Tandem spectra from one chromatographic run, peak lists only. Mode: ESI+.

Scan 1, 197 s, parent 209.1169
105.070 137
107.049 163
107.086 587
109.065 74
109.101 69
117.070 185
119.086 239
121.065 188
121.101 267
123.080 74
125.060 109
133.101 110
135.081 85
135.117 999
139.075 50
145.101 650
149.060 119
151.112 76
153.091 82
163.111 891
177.054 55
191.142 54

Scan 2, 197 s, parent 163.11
105.034 218
107.086 24
116.966 260
117.070 25
119.049 32
139.982 999
145.065 26
145.101 32
163.111 63

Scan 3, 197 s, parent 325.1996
105.070 192
107.049 307
107.086 204
109.065 247
109.102 157
111.081 164
113.060 174
119.086 203
123.080 316
125.096 204
127.112 197
133.101 225
135.080 180
137.096 226
145.101 164
151.111 188
161.096 171
163.112 218
271.168 191
289.179 391
307.189 226
325.197 999

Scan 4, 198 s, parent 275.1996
105.070 275
107.086 222
109.065 187
109.101 181
119.086 294
121.101 150
131.085 156
133.101 389
135.080 164
145.101 199
147.080 142
147.116 420
149.096 148
159.117 150
161.096 160
171.116 173
173.096 157
177.127 224
189.127 999
217.158 158
257.190 289
275.200 985

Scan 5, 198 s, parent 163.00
105.034 773
116.966 218
119.049 37
139.982 999
145.064 28
145.101 20

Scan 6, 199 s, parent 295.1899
107.086 46
119.086 38
121.065 37
121.101 116
123.080 57
125.060 213
127.112 202
135.117 65
145.101 34
147.116 31
149.096 39
155.106 91
163.111 163
173.096 47
179.106 55
181.122 150
183.138 42
191.106 197
209.117 999
259.169 52
277.179 64
295.188 43

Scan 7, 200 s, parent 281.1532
107.049 76
127.112 103
133.065 47
135.080 22
147.044 30
147.080 36
155.107 39
159.080 29
177.091 56
183.080 24
187.111 31
195.102 38
197.059 250
199.075 104
207.080 23
211.075 999
213.091 59
225.091 296
239.106 99
245.153 33
263.142 36
281.152 359

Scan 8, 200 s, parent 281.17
107.049 75
127.112 139
133.065 53
135.081 27
137.096 28
147.044 42
147.080 42
155.106 59
159.080 43
177.091 87
183.081 29
187.111 38
195.101 44
197.059 256
199.075 109
207.080 30
211.075 999
213.090 56
225.091 318
239.106 93
245.153 42
263.143 30

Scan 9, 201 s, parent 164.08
105.034 449
106.037 999
116.966 40
117.966 61
139.982 71
140.982 242
164.079 558

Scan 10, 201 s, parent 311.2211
105.070 465
107.086 811
109.101 349
119.086 238
123.080 499
125.096 681
127.075 203
127.112 700
133.101 250
135.117 266
137.096 209
147.116 318
149.096 236
151.111 246
155.106 514
165.127 347
175.148 816
189.127 567
193.158 999
211.169 358
275.200 321
293.210 309

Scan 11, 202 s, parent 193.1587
105.070 278
107.086 291
109.065 46
109.101 66
119.086 230
121.101 70
123.117 50
133.065 158
133.101 719
135.081 63
135.117 999
137.096 73
147.116 172
151.111 66
157.101 51
161.060 229
165.127 48
169.974 83
175.112 121
175.148 550
184.093 117
193.158 391

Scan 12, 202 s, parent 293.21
105.070 601
107.086 999
109.101 265
119.086 330
121.101 271
123.080 763
125.096 611
127.112 945
133.101 371
135.080 218
135.117 355
137.096 247
147.117 327
149.096 391
151.112 390
155.106 409
165.127 284
175.148 596
189.127 575
193.158 555
275.200 458
293.210 276

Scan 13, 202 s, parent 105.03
103.055 24
105.034 999

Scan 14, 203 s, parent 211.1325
101.060 346
105.034 239
105.070 360
107.086 462
113.060 532
119.086 354
123.117 149
125.096 999
133.101 993
135.117 719
141.091 179
147.117 436
149.060 468
151.112 182
153.091 216
157.101 290
165.127 183
175.112 523
175.148 589
193.122 460
193.158 178
211.132 179

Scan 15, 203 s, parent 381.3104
107.086 146
109.101 128
119.086 143
121.101 137
123.081 150
125.096 129
131.085 119
133.101 137
135.080 148
145.101 131
177.055 202
215.179 220
229.195 126
257.189 214
275.200 138
328.264 386
345.289 232
346.273 597
363.176 122
363.300 999
364.283 679
381.308 680

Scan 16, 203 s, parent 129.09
101.060 60
111.081 216
111.969 20
129.091 999

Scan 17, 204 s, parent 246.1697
102.055 359
105.034 189
109.101 58
120.066 999
125.096 82
127.112 118
132.102 28
147.117 48
191.059 69
197.012 57
200.108 28
200.164 69
228.159 23
229.143 127

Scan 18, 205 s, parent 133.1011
103.054 17
105.070 797
115.054 17
117.070 18
131.085 41
133.101 999

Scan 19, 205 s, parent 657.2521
107.049 155
131.049 32
133.065 117
149.060 93
155.070 36
157.065 59
173.060 27
181.049 999
199.060 42
215.070 22

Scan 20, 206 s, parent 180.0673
105.034 999
106.037 30
115.007 63
133.017 196
151.028 98
173.048 38

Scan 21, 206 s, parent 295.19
107.086 210
109.065 94
109.101 123
119.086 123
121.101 219
123.080 121
125.060 277
125.096 128
127.112 248
133.101 175
135.117 182
145.101 104
147.117 134
149.132 130
151.112 108
155.107 110
163.111 197
181.122 150
191.106 227
209.117 999
277.179 100
277.216 162

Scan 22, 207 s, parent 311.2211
105.070 75
107.086 166
109.101 128
119.085 95
121.101 103
123.080 148
125.060 79
125.096 999
127.112 141
133.101 110
137.096 100
147.117 76
149.059 119
149.096 93
151.112 105
155.107 102
163.112 104
165.127 76
181.122 113
189.127 108
275.200 144
293.210 102

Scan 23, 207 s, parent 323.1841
107.086 48
123.081 49
125.096 48
127.112 42
133.101 35
135.080 108
141.091 34
151.075 36
151.111 33
153.090 49
155.106 33
160.991 33
161.096 36
179.001 240
197.012 999
215.022 348
237.042 66
287.163 57
295.085 376
305.173 65
313.096 93
323.182 275

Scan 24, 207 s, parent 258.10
104.107 40
105.034 999
106.037 28
115.007 28
133.017 55
151.028 30
160.991 25
163.075 74
179.001 171
191.059 216
197.012 760
198.015 29
209.069 69
215.022 268
237.044 62
249.100 54
255.054 33
258.099 53

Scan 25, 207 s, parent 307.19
107.086 56
109.065 47
109.102 40
111.081 31
121.101 39
123.080 50
125.096 31
127.111 31
135.080 52
136.112 33
137.096 39
149.096 32
151.075 40
161.096 42
163.111 49
164.107 47
165.091 38
181.049 30
199.041 32
271.169 41
289.179 105
307.187 999

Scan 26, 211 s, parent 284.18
105.034 452
106.037 159
163.075 999
197.012 47
208.053 27
215.024 35
244.063 99
248.169 36
253.910 31
263.005 30
266.179 45

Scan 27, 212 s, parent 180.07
105.034 999
106.037 36
112.991 44
115.007 60
131.001 34
133.017 143
151.028 55
173.048 83

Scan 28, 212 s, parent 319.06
105.034 129
202.981 37
220.992 230
243.013 182
261.023 999
275.039 197
301.054 111

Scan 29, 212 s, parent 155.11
107.086 32
109.065 35
109.101 999
113.060 24
113.964 168
119.086 31
131.974 42
137.096 180
155.106 89

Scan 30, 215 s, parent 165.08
105.034 793
105.070 27
106.037 880
107.039 939
107.086 36
109.065 24
109.101 26
116.966 38
118.963 47
119.085 39
121.101 34
123.080 43
137.096 30
139.982 38
141.978 577
147.080 27
147.117 51
165.081 999

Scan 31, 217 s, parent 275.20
105.070 349
107.086 184
109.101 118
119.086 356
121.101 136
131.085 151
133.101 523
137.096 66
145.101 193
147.117 298
149.096 114
157.101 74
159.116 156
161.132 133
163.075 76
163.112 119
173.132 108
183.117 69
229.194 75
239.180 123
257.189 190
275.200 999

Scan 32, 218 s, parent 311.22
105.070 286
107.086 675
109.101 454
111.081 320
119.085 344
121.101 407
123.080 273
125.096 849
131.085 244
133.101 367
135.117 285
139.112 252
145.101 351
147.116 328
149.096 427
153.091 225
159.116 241
163.112 267
189.112 219
257.189 270
275.200 999
293.210 469

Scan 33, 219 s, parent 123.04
105.034 999
117.966 32

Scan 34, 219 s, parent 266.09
105.034 850
106.037 29
130.979 94
146.974 35
148.989 43
150.984 262
163.075 262
182.974 92
191.015 65
194.973 69
200.984 36
205.015 35
207.030 77
209.025 97
212.985 237
235.005 418
236.007 30
243.060 29
251.000 83
253.015 999
254.019 48

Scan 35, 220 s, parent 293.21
105.070 402
107.086 528
109.065 272
109.101 388
119.086 421
121.101 395
123.080 424
125.060 270
125.096 413
127.112 261
131.085 326
133.101 468
137.096 339
145.101 366
147.117 411
149.096 551
151.112 635
159.117 298
163.112 477
257.190 268
275.200 999
293.210 655

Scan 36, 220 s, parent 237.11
105.034 999
115.076 176
163.075 603

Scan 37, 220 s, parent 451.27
107.086 14
125.096 16
143.107 15
165.090 15
167.068 23
207.100 16
235.093 55
249.147 16
251.125 160
265.142 15
279.156 16
291.156 99
293.137 23
309.167 257
335.182 427
349.198 38
351.214 16
375.215 17
377.193 52
393.224 127
433.259 60
451.268 999

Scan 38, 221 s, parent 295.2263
105.070 367
107.086 659
109.101 458
111.081 367
119.086 362
121.101 450
125.096 567
127.112 238
133.101 549
135.117 407
145.101 200
147.117 538
149.132 294
151.112 625
161.132 351
163.112 370
165.127 383
173.132 221
179.143 272
259.205 231
277.216 999
295.226 304

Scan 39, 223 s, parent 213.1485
105.070 115
107.086 713
109.101 135
111.081 290
117.070 269
119.086 67
121.065 87
121.101 404
123.117 144
131.085 242
133.101 489
135.080 122
135.117 501
149.096 66
149.132 999
151.112 70
153.091 80
157.086 88
159.117 525
175.097 99
177.127 192
195.138 269

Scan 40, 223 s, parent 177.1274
105.070 65
107.050 20
107.086 89
109.065 11
117.034 17
117.070 116
119.086 27
121.065 27
121.101 79
131.085 128
133.101 221
135.080 46
135.117 83
145.028 54
149.023 86
149.059 32
149.096 29
149.132 142
153.998 8
159.080 36
159.117 390
177.127 999

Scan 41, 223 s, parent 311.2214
105.070 305
107.086 683
109.101 429
111.081 427
119.086 361
121.101 449
123.081 445
125.096 900
133.101 478
135.117 279
137.096 269
145.101 321
147.117 310
149.096 415
151.111 407
159.117 295
161.096 272
163.111 397
177.127 259
189.112 278
275.200 999
293.210 646

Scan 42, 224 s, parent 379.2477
107.086 264
109.065 250
109.102 170
121.101 207
123.080 191
125.060 168
125.096 262
127.112 394
133.101 242
147.117 193
149.096 170
153.091 359
155.070 165
155.107 180
165.127 168
191.106 176
209.117 486
221.153 202
245.117 331
343.226 153
361.197 196
379.246 999

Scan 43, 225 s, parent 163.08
105.034 999
116.966 138
139.982 823

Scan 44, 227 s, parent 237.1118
105.034 682
107.086 22
109.065 21
115.076 999
121.101 27
125.023 32
135.081 24
163.075 390
163.112 20
191.107 21
191.143 26

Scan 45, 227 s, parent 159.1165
105.034 7
105.070 60
115.054 12
117.070 290
128.951 30
129.070 11
130.078 9
131.085 309
135.946 16
141.091 11
144.093 15
146.961 12
153.956 8
157.101 10
159.117 999

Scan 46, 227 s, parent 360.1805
103.039 178
155.073 72
156.081 57
168.081 125
185.083 56
212.142 66
214.085 131
224.143 126
236.142 62
254.154 307
258.149 249
270.148 999
282.148 720
289.180 59
296.164 385
298.143 81
300.159 642
312.159 80
314.175 225
324.159 148
342.169 57
360.181 151

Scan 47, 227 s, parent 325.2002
107.086 485
109.101 401
111.081 258
119.085 297
121.101 258
123.081 396
125.096 412
133.101 280
137.096 361
145.101 280
149.096 296
153.091 319
163.112 368
165.091 279
179.107 330
191.107 266
209.117 374
261.184 267
271.169 297
289.179 740
307.190 442
325.198 999

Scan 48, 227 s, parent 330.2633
107.086 304
109.101 662
111.081 207
119.086 181
121.101 280
123.117 158
125.096 370
133.101 269
135.117 303
139.112 173
147.116 192
149.132 543
151.111 201
155.106 724
159.117 232
161.132 187
173.117 999
189.112 220
195.138 442
259.205 163
277.215 619
295.226 183

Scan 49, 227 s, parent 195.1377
105.070 167
107.049 25
107.086 600
109.065 57
109.101 91
111.081 173
117.070 355
119.086 63
121.065 174
121.101 280
123.117 96
131.085 350
133.101 909
135.080 95
135.117 991
139.075 21
149.096 30
149.132 834
151.112 143
159.117 639
177.127 441
195.138 999

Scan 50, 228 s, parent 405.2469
107.086 216
109.101 24
125.096 999
135.080 69
143.107 151
153.091 105
171.101 296
189.112 897
199.132 68
217.143 420
227.127 459
245.138 459
277.180 34
295.189 32
369.227 155
387.237 316

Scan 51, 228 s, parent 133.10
105.070 739
131.086 41
133.101 999

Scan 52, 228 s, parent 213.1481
105.070 101
107.086 629
109.065 35
109.102 103
111.081 207
113.096 23
117.070 227
119.086 29
121.065 36
121.101 434
123.117 170
131.086 232
133.101 441
135.080 40
135.117 500
149.132 999
151.112 78
153.091 26
159.117 521
167.143 38
177.127 177
195.137 180

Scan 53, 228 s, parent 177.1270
105.070 49
106.042 9
107.086 84
109.065 9
111.081 11
117.070 129
119.049 10
119.086 37
121.065 21
121.101 66
131.085 139
133.101 223
135.080 47
135.117 77
145.028 32
149.023 68
149.060 21
149.096 23
149.132 156
159.080 18
159.117 387
177.127 999

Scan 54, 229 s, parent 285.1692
101.060 145
105.070 277
107.086 292
108.053 137
109.102 147
111.081 264
119.085 237
121.101 275
123.080 253
125.096 346
131.085 159
133.101 226
147.117 396
149.096 192
157.101 306
165.128 186
175.111 330
193.122 999
211.133 412
249.184 168
267.159 187
285.166 238

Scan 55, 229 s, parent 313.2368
105.070 290
107.086 668
109.101 999
111.080 292
119.086 475
121.101 680
123.080 454
123.117 323
125.096 712
133.101 494
135.117 481
137.096 453
139.111 681
147.117 392
149.132 372
151.111 416
155.107 489
161.132 333
173.117 365
249.220 342
277.215 936
295.226 323

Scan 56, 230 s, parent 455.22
107.086 11
125.096 33
171.101 14
189.112 46
211.094 324
227.127 7
245.138 76
267.120 275
437.212 9
455.224 999

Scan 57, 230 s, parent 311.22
105.070 264
107.086 628
109.101 470
111.081 297
119.085 413
121.101 405
123.080 411
125.096 645
127.112 294
133.101 457
135.117 314
137.096 283
139.112 274
145.101 289
147.117 280
149.096 388
155.107 283
163.111 308
177.127 259
257.189 288
275.200 999
293.210 798

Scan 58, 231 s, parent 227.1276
107.086 130
109.101 220
111.080 55
121.101 69
123.081 115
125.060 381
125.096 474
133.101 76
135.080 81
135.116 43
139.111 37
151.112 493
153.054 573
153.090 73
167.071 58
171.101 76
173.133 37
189.112 311
191.143 64
209.117 43
209.153 131
227.127 999

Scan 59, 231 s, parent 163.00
105.034 370
107.086 22
116.966 284
131.049 21
139.982 999

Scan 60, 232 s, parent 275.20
105.070 383
107.086 275
109.101 236
119.085 310
123.081 265
131.085 147
133.101 427
135.080 149
135.117 195
141.091 393
145.101 308
147.116 491
149.096 157
159.116 296
161.096 162
161.132 154
173.132 140
177.127 194
189.127 147
239.178 135
257.190 384
275.200 999

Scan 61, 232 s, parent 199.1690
100.076 93
101.060 51
107.086 599
109.102 142
111.044 60
111.081 204
111.117 149
115.076 28
121.101 491
123.117 83
125.002 28
125.096 358
135.080 59
135.117 212
137.132 64
139.111 139
140.046 56
153.126 44
158.154 75
163.148 999
181.122 53
181.158 290

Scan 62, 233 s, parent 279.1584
107.086 33
109.065 48
109.101 37
119.086 25
121.101 25
123.081 28
133.101 27
147.116 24
149.023 237
151.075 30
155.034 500
163.075 32
177.091 61
181.086 32
187.075 49
205.086 407
211.096 999
219.138 71
233.153 26
243.138 46
261.148 258
279.158 138

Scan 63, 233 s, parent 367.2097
107.086 69
109.065 39
109.101 61
119.086 47
121.101 41
123.080 63
125.096 84
131.085 42
133.101 50
135.080 45
147.117 50
149.096 55
151.111 51
155.107 49
163.111 61
177.127 41
179.106 60
205.122 43
275.200 124
331.189 41
349.199 110
367.209 999

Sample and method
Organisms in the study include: Homo sapiens, Felis catus
Acquired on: qExactive
Sample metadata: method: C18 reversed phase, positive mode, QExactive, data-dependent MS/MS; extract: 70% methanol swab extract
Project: Fermentation Festival Samples GNPS
